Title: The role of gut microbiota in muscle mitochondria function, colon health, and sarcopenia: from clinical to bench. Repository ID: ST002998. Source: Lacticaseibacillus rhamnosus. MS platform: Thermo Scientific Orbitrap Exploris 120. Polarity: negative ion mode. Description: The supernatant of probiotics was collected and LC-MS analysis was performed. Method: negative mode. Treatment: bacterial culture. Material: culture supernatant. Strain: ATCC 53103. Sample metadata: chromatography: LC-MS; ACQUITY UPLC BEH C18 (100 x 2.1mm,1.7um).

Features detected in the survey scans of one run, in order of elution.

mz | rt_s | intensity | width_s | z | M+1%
682.3 | 278 | 2.1e5 | 3 | - | -
673.3 | 278 | 1.8e5 | 3 | - | -
535.2 | 278 | 1.5e5 | 2 | - | -
472.7 | 278 | 1.5e5 | 3 | - | -
486.6 | 278 | 1.5e5 | 3 | - | -
671.9 | 278 | 1.1e5 | 4 | - | -
958.8 | 278 | 8.6e4 | 6 | - | -
1008.9 | 278 | 8.6e4 | 4 | - | -
96.0 | 278 | 6.8e4 | 17 | - | -
713.3 | 278 | 5.5e4 | 4 | - | -
1016.9 | 279 | 3.8e5 | 3 | 1 | 61
1017.4 | 279 | 3.3e5 | 3 | - | -
749.3 | 279 | 2.6e5 | 3 | - | -
506.2 | 279 | 2.6e5 | 2 | - | -
677.6 | 279 | 2.3e5 | 3 | - | -
677.9 | 279 | 2.2e5 | 4 | - | -
681.8 | 279 | 2.0e5 | 3 | - | -
678.3 | 279 | 1.5e5 | 3 | - | -
774.3 | 279 | 1.1e5 | 5 | - | -
470.7 | 279 | 9.5e4 | 5 | - | -
749.8 | 279 | 8.5e4 | 5 | - | -
466.1 | 279 | 8.0e4 | 3 | - | -
610.7 | 279 | 8.0e4 | 5 | - | -
236.1 | 279 | 7.4e4 | 10 | - | -
479.2 | 279 | 5.9e4 | 5 | - | -
599.8 | 279 | 5.2e4 | 4 | - | -
768.9 | 279 | 5.0e4 | 3 | - | -
801.7 | 280 | 3.5e5 | 3 | - | -
877.4 | 280 | 3.3e5 | 3 | - | -
374.1 | 280 | 2.9e5 | 4 | - | -
1106.5 | 280 | 2.1e5 | 3 | - | -
814.8 | 280 | 1.8e5 | 3 | - | -
466.7 | 280 | 1.6e5 | 3 | - | -
543.7 | 280 | 1.5e5 | 2 | - | -
632.7 | 280 | 1.5e5 | 3 | - | -
178.0 | 280 | 1.3e5 | 5 | - | -
720.3 | 280 | 1.2e5 | 3 | - | -
798.3 | 280 | 1.2e5 | 6 | - | -
767.3 | 280 | 1.2e5 | 4 | - | -
815.3 | 280 | 1.1e5 | 5 | - | -
1043.5 | 280 | 9.8e4 | 5 | - | -
132.0 | 280 | 6.9e4 | 4 | - | -
614.2 | 280 | 6.3e4 | 3 | - | -
810.9 | 280 | 5.2e4 | 3 | - | -
515.3 | 280 | 4.7e4 | 5 | - | -
1051.5 | 280 | 3.9e5 | 3 | - | -
802.3 | 280 | 2.1e5 | 3 | - | -
963.5 | 280 | 1.9e5 | 3 | 1 | 56
948.9 | 280 | 1.9e5 | 4 | - | -
737.3 | 280 | 1.8e5 | 4 | - | -
351.6 | 280 | 1.8e5 | 3 | - | -
1020.5 | 280 | 1.7e5 | 4 | 1 | 60
1020.0 | 280 | 1.5e5 | 3 | 1 | 81
949.4 | 280 | 1.3e5 | 3 | - | -
698.6 | 280 | 1.3e5 | 3 | - | -
732.3 | 280 | 1.2e5 | 8 | - | -
869.4 | 280 | 1.2e5 | 5 | 1 | 70
869.9 | 280 | 1.1e5 | 3 | - | -
920.4 | 280 | 8.5e4 | 4 | - | -
620.7 | 280 | 6.7e4 | 4 | - | -
725.7 | 280 | 6.7e4 | 3 | - | -
216.0 | 280 | 5.8e4 | 7 | - | -
704.3 | 281 | 3.3e5 | 4 | - | -
1052.0 | 281 | 3.2e5 | 3 | - | -
789.4 | 281 | 2.5e5 | 3 | 1 | 35
789.8 | 281 | 1.9e5 | 4 | - | -
1096.9 | 281 | 1.9e5 | 3 | 1 | 67
293.2 | 281 | 1.5e5 | 7 | - | -
919.9 | 281 | 1.3e5 | 7 | - | -
741.8 | 281 | 9.7e4 | 4 | - | -
1101.5 | 281 | 9.7e4 | 5 | - | -
776.8 | 281 | 9.3e4 | 3 | - | -
727.3 | 281 | 8.7e4 | 5 | - | -
569.6 | 281 | 6.8e4 | 5 | - | -
1030.0 | 281 | 6.7e4 | 5 | - | -
233.1 | 281 | 6.4e4 | 11 | - | -
962.4 | 281 | 5.9e4 | 5 | - | -
826.9 | 281 | 5.8e4 | 4 | - | -
390.1 | 281 | 5.1e4 | 7 | - | -
103.0 | 281 | 4.9e4 | 7 | - | -
105.0 | 281 | 4.5e4 | 5 | - | -
878.3 | 282 | 6.7e5 | 3 | 1 | 53
878.9 | 282 | 5.4e5 | 3 | 1 | 34
704.6 | 282 | 3.6e5 | 3 | - | -
578.7 | 282 | 3.3e5 | 3 | - | -
1057.4 | 282 | 2.7e5 | 3 | 1 | 32
1056.9 | 282 | 2.5e5 | 3 | - | -
854.8 | 282 | 1.7e5 | 3 | 1 | 86
339.0 | 282 | 1.1e5 | 3 | - | -
685.3 | 282 | 9.4e4 | 4 | - | -
927.4 | 282 | 8.8e4 | 5 | - | -
758.9 | 282 | 8.7e4 | 4 | - | -
352.1 | 282 | 8.2e4 | 4 | - | -
725.3 | 282 | 7.8e4 | 4 | - | -
455.2 | 282 | 7.6e4 | 3 | - | -
631.1 | 282 | 7.2e4 | 4 | - | -
188.1 | 282 | 6.8e4 | 10 | - | -
1042.5 | 282 | 5.5e4 | 3 | - | -
821.9 | 282 | 3.8e5 | 3 | - | -
746.4 | 282 | 2.8e5 | 3 | 1 | 36
730.9 | 282 | 2.7e5 | 3 | - | -
731.2 | 282 | 2.1e5 | 3 | - | -
746.8 | 282 | 1.7e5 | 3 | - | -
855.3 | 282 | 1.7e5 | 3 | - | -
515.3 | 282 | 1.7e5 | 2 | 1 | 22
731.6 | 282 | 1.6e5 | 6 | - | -
758.3 | 282 | 1.6e5 | 5 | - | -
758.6 | 282 | 1.3e5 | 4 | - | -
559.8 | 282 | 1.2e5 | 3 | - | -
1036.9 | 282 | 6.0e4 | 3 | - | -
756.3 | 282 | 5.0e4 | 5 | - | -
738.3 | 282 | 4.2e4 | 7 | - | -
255.2 | 283 | 4.4e5 | 8 | - | -
821.4 | 283 | 4.2e5 | 4 | 1 | 41
322.0 | 283 | 4.1e5 | 4 | - | -
1092.5 | 283 | 2.4e5 | 3 | - | -
322.5 | 283 | 1.5e5 | 3 | - | -
691.3 | 283 | 1.1e5 | 3 | - | -
745.3 | 283 | 1.1e5 | 3 | - | -
755.3 | 283 | 4.5e4 | 3 | - | -
827.4 | 284 | 8.9e4 | 4 | - | -
621.8 | 284 | 8.5e4 | 5 | - | -
622.2 | 284 | 4.8e4 | 3 | - | -
618.7 | 284 | 3.6e5 | 3 | - | -
717.6 | 284 | 2.2e5 | 3 | - | -
619.2 | 284 | 1.4e5 | 3 | - | -
793.8 | 284 | 1.3e5 | 3 | - | -
677.4 | 284 | 1.2e5 | 5 | - | -
717.9 | 284 | 1.0e5 | 3 | - | -
734.8 | 284 | 9.4e4 | 3 | - | -
816.3 | 284 | 8.6e4 | 5 | - | -
785.3 | 284 | 6.5e4 | 4 | - | -
866.9 | 284 | 6.4e4 | 4 | - | -
739.2 | 284 | 3.6e4 | 4 | - | -
503.2 | 285 | 5.2e4 | 6 | - | -
405.1 | 286 | 9.1e5 | 5 | 1 | 15
736.4 | 286 | 1.1e5 | 3 | - | -
314.9 | 286 | 1.1e5 | 9 | - | -
427.1 | 286 | 7.4e4 | 5 | - | -
852.4 | 286 | 6.7e4 | 4 | - | -
664.8 | 286 | 1.7e5 | 3 | - | -
377.2 | 286 | 9.4e4 | 5 | - | -
284.3 | 286 | 6.1e4 | 8 | - | -
976.4 | 286 | 5.5e4 | 3 | - | -
669.3 | 286 | 5.3e4 | 3 | - | -
744.6 | 286 | 5.2e4 | 7 | - | -
75.0 | 287 | 3.3e5 | 57 | - | -
870.8 | 287 | 2.0e5 | 3 | - | -
871.4 | 287 | 1.8e5 | 4 | - | -
812.9 | 287 | 1.6e5 | 3 | - | -
960.4 | 287 | 1.1e5 | 4 | - | -
894.4 | 287 | 8.5e4 | 3 | - | -
110.0 | 287 | 8.0e4 | 14 | - | -
813.4 | 287 | 7.1e4 | 5 | 1 | 48
159.0 | 288 | 1.5e5 | 10 | - | -
829.5 | 288 | 7.7e4 | 4 | - | -
894.9 | 288 | 6.3e4 | 3 | - | -
227.1 | 288 | 5.2e4 | 5 | - | -
213.1 | 288 | 4.6e4 | 28 | - | -
181.1 | 288 | 3.1e4 | 10 | - | -
317.1 | 288 | 1.1e6 | 7 | 1 | 11
101.0 | 288 | 9.8e5 | 36 | - | -
161.1 | 288 | 9.7e5 | 5 | - | -
156.1 | 288 | 9.7e5 | 5 | 1 | 9
271.1 | 288 | 6.2e5 | 9 | - | -
217.1 | 288 | 5.7e5 | 8 | 1 | 9
902.9 | 288 | 1.3e5 | 3 | - | -
655.4 | 288 | 1.2e5 | 5 | - | -
902.4 | 288 | 8.7e4 | 3 | - | -
718.3 | 288 | 7.0e4 | 11 | - | -
203.1 | 288 | 4.1e4 | 5 | - | -
347.2 | 289 | 1.0e6 | 5 | 1 | 13
695.4 | 289 | 9.7e5 | 5 | 1 | 28
445.2 | 289 | 7.6e5 | 9 | 1 | 16
114.1 | 289 | 3.8e5 | 57 | - | -
967.5 | 289 | 3.5e5 | 5 | 1 | 33
165.0 | 289 | 2.7e5 | 3 | - | -
469.2 | 289 | 1.8e5 | 9 | - | -
869.6 | 289 | 1.5e5 | 3 | 1 | 28
581.3 | 289 | 1.0e5 | 3 | - | -
491.3 | 289 | 3.7e4 | 3 | - | -
90.0 | 290 | 6.6e5 | 40 | - | -
255.2 | 290 | 4.7e5 | 7 | 1 | 17
369.2 | 290 | 4.3e5 | 8 | 1 | 14
128.0 | 290 | 2.4e5 | 60 | - | -
891.4 | 290 | 1.6e5 | 7 | 1 | 47
793.4 | 290 | 1.6e5 | 5 | - | -
1065.5 | 290 | 1.2e5 | 5 | 1 | 37
815.4 | 290 | 1.1e5 | 5 | - | -
543.3 | 290 | 8.1e4 | 6 | - | -
989.5 | 290 | 7.5e4 | 5 | - | -
891.6 | 290 | 7.3e4 | 7 | - | -
739.2 | 290 | 6.7e4 | 6 | - | -
477.2 | 290 | 6.5e4 | 8 | - | -
487.3 | 290 | 4.9e4 | 5 | - | -
255.1 | 290 | 3.2e5 | 7 | 1 | 25
283.3 | 291 | 2.5e5 | 3 | - | -
669.3 | 291 | 1.0e5 | 3 | - | -
103.0 | 291 | 6.4e4 | 31 | - | -
717.3 | 292 | 2.6e5 | 9 | - | -
266.1 | 292 | 1.8e5 | 9 | - | -
104.0 | 292 | 1.4e5 | 7 | - | -
160.1 | 292 | 1.3e5 | 50 | - | -
913.4 | 292 | 8.2e4 | 7 | - | -
182.0 | 292 | 5.2e4 | 11 | - | -
763.3 | 292 | 5.1e4 | 5 | - | -
138.0 | 292 | 5.0e4 | 9 | - | -
168.0 | 292 | 4.7e4 | 14 | - | -
226.1 | 292 | 4.0e4 | 13 | - | -
244.1 | 292 | 3.9e4 | 8 | - | -
1087.5 | 292 | 3.7e4 | 5 | - | -
179.1 | 292 | 7.1e5 | 10 | - | -
543.2 | 292 | 6.6e5 | 9 | 1 | 20
165.0 | 292 | 3.3e5 | 5 | - | -
195.1 | 292 | 2.7e5 | 10 | - | -
325.2 | 292 | 2.2e5 | 4 | - | -
118.1 | 292 | 1.9e5 | 13 | - | -
159.0 | 292 | 1.8e5 | 5 | - | -
467.2 | 292 | 1.7e5 | 7 | - | -
641.1 | 292 | 1.7e5 | 9 | - | -
548.3 | 292 | 1.5e5 | 5 | 1 | 30
313.1 | 292 | 1.4e5 | 4 | - | -
117.0 | 292 | 1.4e5 | 35 | - | -
246.0 | 292 | 1.2e5 | 13 | - | -
739.3 | 292 | 1.1e5 | 5 | 1 | 35
220.1 | 292 | 1.1e5 | 11 | - | -
815.3 | 292 | 1.1e5 | 6 | - | -
326.1 | 292 | 1.0e5 | 7 | - | -
691.3 | 292 | 5.7e4 | 3 | - | -
534.3 | 292 | 5.4e4 | 8 | - | -
667.4 | 292 | 5.3e4 | 3 | - | -
212.1 | 292 | 5.0e4 | 8 | - | -
148.0 | 292 | 5.0e4 | 12 | - | -
589.2 | 292 | 4.0e4 | 4 | - | -
607.2 | 292 | 3.3e4 | 7 | - | -
164.1 | 293 | 5.5e5 | 68 | - | -
176.1 | 293 | 4.8e5 | 8 | - | -
319.1 | 293 | 4.6e5 | 4 | - | -
154.1 | 293 | 4.4e5 | 5 | - | -
293.1 | 293 | 3.2e5 | 9 | - | -
292.1 | 293 | 3.1e5 | 9 | - | -
280.1 | 293 | 2.5e5 | 9 | - | -
227.1 | 293 | 2.3e5 | 5 | - | -
641.3 | 293 | 2.1e5 | 7 | - | -
71.0 | 293 | 2.0e5 | 53 | - | -
167.0 | 293 | 1.7e5 | 44 | - | -
327.2 | 293 | 1.6e5 | 7 | - | -
316.1 | 293 | 1.3e5 | 8 | - | -
341.2 | 293 | 1.2e5 | 6 | - | -
188.1 | 293 | 1.2e5 | 5 | - | -
224.2 | 293 | 1.1e5 | 6 | - | -
250.1 | 293 | 1.1e5 | 6 | - | -
278.1 | 293 | 1.0e5 | 6 | - | -
105.0 | 293 | 7.2e4 | 9 | - | -
162.0 | 293 | 6.2e4 | 31 | - | -
225.1 | 293 | 5.0e4 | 9 | - | -
259.1 | 293 | 4.9e4 | 18 | - | -
427.1 | 293 | 4.0e4 | 14 | - | -
565.2 | 294 | 2.7e5 | 6 | 1 | 14
119.0 | 294 | 1.5e5 | 43 | - | -
323.1 | 294 | 8.6e4 | 8 | - | -
203.1 | 294 | 8.6e4 | 8 | - | -
134.0 | 294 | 7.6e4 | 11 | - | -
415.1 | 294 | 7.1e4 | 9 | - | -
837.2 | 294 | 7.1e4 | 7 | - | -
489.2 | 294 | 6.8e4 | 6 | - | -
211.1 | 294 | 6.6e4 | 8 | - | -
413.0 | 294 | 4.7e4 | 7 | - | -
204.1 | 294 | 3.9e4 | 3 | - | -
391.0 | 294 | 2.3e5 | 13 | - | -
369.1 | 294 | 1.5e5 | 9 | - | -
663.1 | 294 | 1.3e5 | 9 | - | -
611.8 | 294 | 1.2e5 | 2 | - | -
180.1 | 294 | 8.0e4 | 13 | - | -
761.1 | 294 | 5.3e4 | 11 | - | -
170.1 | 294 | 3.8e4 | 10 | - | -
265.1 | 295 | 1.9e5 | 7 | - | -
281.2 | 295 | 1.1e5 | 5 | - | -
685.1 | 295 | 6.6e4 | 5 | - | -
467.0 | 296 | 1.9e5 | 9 | - | -
461.2 | 296 | 4.9e4 | 5 | - | -
859.2 | 296 | 3.4e4 | 7 | - | -
161.0 | 296 | 5.4e5 | 8 | - | -
565.2 | 296 | 1.7e5 | 5 | - | -
207.0 | 296 | 3.9e4 | 30 | - | -
631.0 | 296 | 3.2e4 | 10 | - | -
783.1 | 296 | 3.1e4 | 3 | - | -
642.2 | 296 | 2.7e4 | 3 | - | -
413.0 | 297 | 1.1e5 | 7 | - | -
157.0 | 297 | 6.0e4 | 34 | - | -
531.1 | 297 | 2.9e4 | 5 | - | -
155.0 | 298 | 2.8e5 | 16 | - | -
269.2 | 298 | 9.4e4 | 27 | - | -
92.0 | 298 | 7.3e4 | 18 | - | -
386.3 | 298 | 6.4e4 | 7 | - | -
587.0 | 298 | 6.0e4 | 16 | - | -
685.1 | 298 | 4.7e4 | 5 | - | -
129.0 | 298 | 4.7e5 | 27 | - | -
293.1 | 298 | 2.3e5 | 13 | - | -
185.1 | 298 | 7.5e4 | 36 | - | -
707.0 | 298 | 3.3e4 | 6 | - | -
136.0 | 298 | 3.0e4 | 9 | - | -
241.2 | 298 | 2.9e4 | 3 | - | -
489.0 | 299 | 1.4e5 | 13 | - | -
509.0 | 299 | 2.5e4 | 5 | - | -
511.0 | 300 | 7.5e4 | 13 | - | -
283.3 | 300 | 2.7e5 | 24 | - | -
609.0 | 300 | 6.7e4 | 11 | - | -
433.1 | 300 | 5.3e4 | 11 | - | -
509.3 | 300 | 3.7e4 | 3 | - | -
110.0 | 301 | 9.4e4 | 28 | - | -
166.1 | 301 | 3.9e4 | 11 | - | -
187.1 | 302 | 6.0e4 | 23 | - | -
194.9 | 303 | 3.8e5 | 25 | - | -
335.2 | 303 | 1.1e5 | 12 | - | -
413.0 | 303 | 7.4e4 | 13 | - | -
170.1 | 303 | 2.8e4 | 9 | - | -
139.1 | 303 | 2.4e4 | 5 | - | -
434.9 | 303 | 5.9e4 | 14 | - | -
284.3 | 303 | 5.7e4 | 9 | - | -
199.1 | 303 | 5.6e4 | 31 | - | -
531.1 | 303 | 4.6e4 | 9 | - | -
333.0 | 303 | 3.2e4 | 7 | - | -
372.3 | 303 | 2.6e4 | 5 | - | -
314.9 | 304 | 1.7e5 | 20 | - | -
135.0 | 304 | 7.6e4 | 32 | - | -
281.2 | 305 | 9.2e4 | 12 | - | -
183.1 | 305 | 4.1e4 | 45 | - | -
435.2 | 306 | 2.1e5 | 5 | 1 | 33
123.1 | 306 | 6.0e4 | 17 | - | -
533.2 | 306 | 5.1e4 | 4 | - | -
127.0 | 306 | 4.0e4 | 16 | - | -
124.0 | 307 | 3.3e5 | 33 | - | -
151.1 | 307 | 3.8e4 | 24 | - | -
532.9 | 307 | 3.1e4 | 8 | - | -
238.0 | 307 | 2.8e4 | 7 | - | -
85.0 | 307 | 3.1e5 | 26 | - | -
463.2 | 307 | 8.9e4 | 3 | - | -
793.4 | 307 | 5.4e4 | 3 | - | -
396.9 | 307 | 5.0e4 | 14 | - | -
168.1 | 307 | 3.0e4 | 18 | - | -
307.1 | 309 | 2.5e5 | 3 | - | -
311.0 | 309 | 5.8e4 | 19 | - | -
373.0 | 309 | 9.1e5 | 4 | - | -
293.2 | 309 | 1.4e5 | 5 | - | -
271.1 | 309 | 6.4e4 | 16 | - | -
491.2 | 309 | 3.5e4 | 4 | - | -
385.0 | 310 | 1.5e5 | 13 | 1 | 25
256.2 | 310 | 8.1e4 | 17 | - | -
100.0 | 310 | 6.2e4 | 49 | - | -
216.9 | 311 | 2.3e5 | 24 | - | -
247.0 | 311 | 1.2e5 | 18 | - | -
390.1 | 311 | 9.4e4 | 22 | - | -
294.0 | 311 | 8.7e5 | 18 | - | -
337.0 | 311 | 2.7e5 | 19 | - | -
254.9 | 311 | 2.6e5 | 15 | - | -
215.1 | 311 | 1.2e5 | 15 | - | -
391.0 | 311 | 9.5e4 | 4 | - | -
415.0 | 311 | 6.9e4 | 7 | - | -
376.1 | 311 | 6.2e4 | 14 | - | -
356.9 | 311 | 6.1e4 | 10 | - | -
424.1 | 311 | 4.1e4 | 8 | - | -
234.0 | 311 | 3.9e4 | 14 | - | -
245.1 | 311 | 3.4e4 | 7 | - | -
229.0 | 311 | 3.0e4 | 8 | - | -
358.9 | 311 | 2.7e4 | 11 | - | -
373.0 | 312 | 1.2e6 | 13 | 1 | 15
291.1 | 312 | 2.2e5 | 12 | - | -
330.9 | 312 | 9.0e4 | 14 | - | -
102.1 | 312 | 7.2e4 | 31 | - | -
312.9 | 313 | 2.4e5 | 14 | 1 | 19
198.9 | 313 | 1.6e5 | 28 | - | -
172.0 | 313 | 1.3e5 | 24 | - | -
451.0 | 313 | 8.3e4 | 15 | - | -
336.0 | 313 | 7.1e4 | 7 | - | -
281.2 | 313 | 7.0e4 | 5 | - | -
456.8 | 313 | 5.2e4 | 18 | - | -
251.0 | 313 | 4.9e4 | 20 | - | -
352.9 | 313 | 3.0e4 | 12 | - | -
234.9 | 313 | 7.9e5 | 14 | - | -
252.9 | 313 | 4.4e5 | 15 | 1 | 13
293.1 | 313 | 1.5e5 | 9 | - | -
260.9 | 313 | 7.2e4 | 23 | - | -
189.1 | 313 | 4.5e4 | 20 | - | -
427.1 | 313 | 2.8e4 | 17 | - | -
305.0 | 313 | 2.8e4 | 3 | - | -
243.0 | 313 | 2.5e4 | 14 | - | -
259.0 | 314 | 5.8e4 | 9 | - | -
238.9 | 314 | 4.7e4 | 18 | - | -
227.2 | 314 | 4.6e4 | 11 | - | -
211.1 | 314 | 4.4e4 | 15 | - | -
277.0 | 314 | 3.8e4 | 14 | - | -
127.0 | 314 | 3.0e4 | 5 | - | -
174.9 | 315 | 1.5e6 | 16 | - | -
256.2 | 315 | 8.0e4 | 3 | - | -
206.1 | 315 | 4.6e4 | 22 | - | -
433.1 | 315 | 3.9e4 | 7 | - | -
376.1 | 315 | 3.6e4 | 4 | - | -
317.1 | 315 | 3.0e4 | 7 | - | -
642.1 | 315 | 2.1e4 | 9 | - | -
